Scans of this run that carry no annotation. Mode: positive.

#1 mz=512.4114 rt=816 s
Vs (> 60 %):
327.198
S (25–60 %):
133.084
M (5–25 %):
177.110 / 148.033 / 495.383 / 512.410 / 148.040 / 148.045 / 283.260 / 283.172 / 148.028 / 148.051 / 148.022 / 312.048 / 285.097 / 239.145 / 364.111 / 148.057

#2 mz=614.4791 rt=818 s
Vs (> 60 %):
415.249 / 133.084
S (25–60 %):
177.110 / 148.037
M (5–25 %):
614.480 / 148.043 / 148.048 / 148.025 / 148.030 / 148.054 / 148.019 / 476.343 / 577.029 / 535.341 / 380.235 / 308.091 / 148.059 / 540.774

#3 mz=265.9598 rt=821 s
Vs (> 60 %):
129.986
M (5–25 %):
148.034 / 148.040 / 148.046 / 148.028
W (≤ 5 %):
148.022 / 148.052 / 148.017 / 197.973 / 210.803 / 208.136 / 183.069 / 148.188 / 140.928 / 124.139

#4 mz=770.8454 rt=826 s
Vs (> 60 %):
226.949
S (25–60 %):
362.922 / 158.962 / 430.909
M (5–25 %):
294.935
W (≤ 5 %):
498.898 / 656.945 / 646.471 / 355.768 / 504.398 / 762.850 / 489.421 / 389.317 / 729.928 / 277.149 / 276.133 / 621.689 / 651.190

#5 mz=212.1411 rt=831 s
Vs (> 60 %):
212.141
S (25–60 %):
129.978
M (5–25 %):
171.004 / 147.988 / 124.972
W (≤ 5 %):
196.110 / 165.998 / 197.117 / 170.959 / 182.094 / 147.943 / 189.014 / 142.983 / 160.982 / 172.007 / 124.074 / 120.959 / 129.933

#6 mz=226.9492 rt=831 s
Vs (> 60 %):
140.994
S (25–60 %):
139.986 / 184.983 / 185.980 / 141.992 / 141.997
M (5–25 %):
161.968 / 162.964 / 157.986 / 162.973 / 144.955 / 182.020 / 143.957 / 183.016 / 186.041
W (≤ 5 %):
134.971 / 144.961 / 167.011

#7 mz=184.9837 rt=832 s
Vs (> 60 %):
140.994 / 139.986
S (25–60 %):
143.979
M (5–25 %):
184.983 / 161.968 / 182.020
W (≤ 5 %):
167.011 / 143.957 / 143.995 / 181.012 / 125.971 / 141.997 / 120.964 / 125.985 / 156.989

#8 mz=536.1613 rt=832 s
Vs (> 60 %):
299.058
S (25–60 %):
232.925 / 255.941 / 344.973
M (5–25 %):
503.102 / 250.936 / 385.897 / 415.031 / 281.047 / 362.882 / 167.053 / 214.914 / 359.025 / 273.952 / 336.884 / 515.852 / 474.830 / 225.040

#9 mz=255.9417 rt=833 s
Vs (> 60 %):
199.952 / 158.926 / 255.941
S (25–60 %):
240.978 / 132.901 / 227.946 / 176.936 / 250.936 / 232.925 / 245.957 / 227.925
M (5–25 %):
204.931 / 222.941 / 217.963 / 186.920 / 194.946 / 239.106 / 214.915

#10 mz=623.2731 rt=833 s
Vs (> 60 %):
623.271
M (5–25 %):
282.975 / 264.965 / 341.232
W (≤ 5 %):
563.250 / 357.012 / 605.261 / 394.846 / 173.888 / 569.848 / 182.994 / 233.767 / 323.221 / 535.992 / 559.506 / 284.119 / 535.076 / 397.257

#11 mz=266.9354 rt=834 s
Vs (> 60 %):
220.903
S (25–60 %):
192.909 / 243.919 / 203.020 / 210.919 / 266.935 / 226.036
M (5–25 %):
215.924 / 185.010 / 225.909 / 202.893 / 238.914 / 174.898 / 221.031 / 233.935 / 208.025 / 148.035 / 159.031

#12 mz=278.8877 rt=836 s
Vs (> 60 %):
149.022
M (5–25 %):
237.935 / 237.906 / 260.922 / 213.920 / 214.920 / 255.872 / 219.054 / 278.890
W (≤ 5 %):
170.931 / 219.099 / 169.931 / 228.905 / 193.947 / 236.936 / 227.877 / 165.883 / 145.100

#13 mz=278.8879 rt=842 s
Vs (> 60 %):
149.021
M (5–25 %):
214.920 / 237.905 / 213.920 / 237.936 / 170.930 / 169.930 / 236.935 / 260.921 / 278.889 / 255.872 / 219.054
W (≤ 5 %):
232.930 / 231.930 / 227.877 / 204.936 / 192.946 / 219.895

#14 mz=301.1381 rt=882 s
Vs (> 60 %):
301.138
S (25–60 %):
254.885
M (5–25 %):
148.033 / 148.039 / 148.044 / 148.049 / 148.023 / 216.971 / 173.130 / 289.966 / 148.054 / 203.022 / 227.059 / 156.993 / 196.162

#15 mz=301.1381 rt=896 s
Vs (> 60 %):
301.138
S (25–60 %):
148.038
M (5–25 %):
148.043 / 148.032 / 148.027 / 148.022 / 148.053 / 236.875 / 173.130 / 226.890 / 269.898 / 257.043 / 213.125 / 244.122 / 242.787 / 175.003 / 257.786 / 180.050

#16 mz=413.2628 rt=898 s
Vs (> 60 %):
413.261
M (5–25 %):
301.138 / 345.373 / 227.260 / 216.117 / 337.138 / 296.782
W (≤ 5 %):
221.216 / 206.921 / 196.202 / 161.970 / 160.170 / 131.945 / 125.084

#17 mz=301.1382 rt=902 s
Vs (> 60 %):
301.138
S (25–60 %):
148.038
M (5–25 %):
148.027 / 148.032 / 148.044 / 236.874 / 244.919 / 148.049 / 148.022 / 257.045 / 245.868 / 260.874 / 166.066 / 190.184 / 149.058 / 149.131

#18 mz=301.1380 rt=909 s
Vs (> 60 %):
301.138
S (25–60 %):
148.036
M (5–25 %):
148.025 / 148.030 / 148.046 / 148.051 / 241.120 / 236.918 / 240.957 / 247.790 / 139.065 / 251.965 / 213.163 / 191.178
W (≤ 5 %):
153.089 / 140.108 / 127.155

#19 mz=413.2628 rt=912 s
Vs (> 60 %):
413.261
M (5–25 %):
301.138 / 338.856 / 249.152 / 396.305 / 395.365 / 301.719
W (≤ 5 %):
344.138 / 211.834 / 146.189 / 238.242 / 217.912 / 165.169 / 136.165

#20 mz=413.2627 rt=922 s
Vs (> 60 %):
413.261
M (5–25 %):
301.138 / 148.033 / 148.039 / 148.028 / 216.926 / 148.049 / 343.895 / 215.899 / 371.889 / 373.025 / 297.907
W (≤ 5 %):
199.106 / 148.087 / 140.871 / 129.042

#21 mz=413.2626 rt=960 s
Vs (> 60 %):
413.261
M (5–25 %):
148.037 / 301.138 / 148.031 / 148.022 / 148.047 / 356.867 / 410.735
W (≤ 5 %):
328.871 / 306.289 / 347.841 / 263.131 / 228.078 / 148.052 / 293.105 / 335.999 / 151.189

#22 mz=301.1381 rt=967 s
Vs (> 60 %):
301.138
M (5–25 %):
255.135 / 236.875 / 263.326 / 254.927 / 260.986
W (≤ 5 %):
155.923 / 131.084

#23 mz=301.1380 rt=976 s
Vs (> 60 %):
301.138
S (25–60 %):
148.036
M (5–25 %):
148.046 / 148.025 / 148.030 / 223.094 / 222.064 / 223.109 / 293.117 / 148.056 / 250.736 / 165.955 / 127.097 / 128.998

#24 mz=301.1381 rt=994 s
Vs (> 60 %):
301.138
M (5–25 %):
208.881 / 238.270 / 268.882 / 277.861 / 121.100
W (≤ 5 %):
130.876 / 136.844 / 126.075 / 125.093

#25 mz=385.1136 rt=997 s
Vs (> 60 %):
203.020 / 385.112
S (25–60 %):
185.010 / 221.030
M (5–25 %):
148.034 / 148.044 / 148.024 / 367.102 / 148.050 / 243.948 / 270.015 / 198.972 / 230.002 / 367.714
W (≤ 5 %):
138.019 / 284.061 / 136.832 / 120.987

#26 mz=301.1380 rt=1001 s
Vs (> 60 %):
301.138
S (25–60 %):
148.035
M (5–25 %):
148.045 / 148.025 / 187.193 / 210.165 / 282.842 / 209.079 / 251.300 / 298.175 / 158.028 / 200.057 / 247.169 / 156.993 / 148.050
W (≤ 5 %):
186.124

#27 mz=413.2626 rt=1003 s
Vs (> 60 %):
413.262
M (5–25 %):
301.137 / 148.038 / 148.043 / 238.808 / 251.865 / 342.930 / 275.124 / 383.372 / 292.954
W (≤ 5 %):
176.939 / 377.368 / 244.289 / 184.030 / 139.165 / 145.020

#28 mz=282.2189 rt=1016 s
Vs (> 60 %):
282.218
M (5–25 %):
134.095
W (≤ 5 %):
211.132 / 186.951 / 210.126 / 198.089 / 258.160 / 270.773 / 187.002 / 180.101 / 137.142 / 136.136 / 136.021

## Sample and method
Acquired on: Orbitrap Fusion
Run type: blank
Method: positive mode MS2, Orbitrap Fusion
Data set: DOM Interlab-LCMS 2021 - lab20
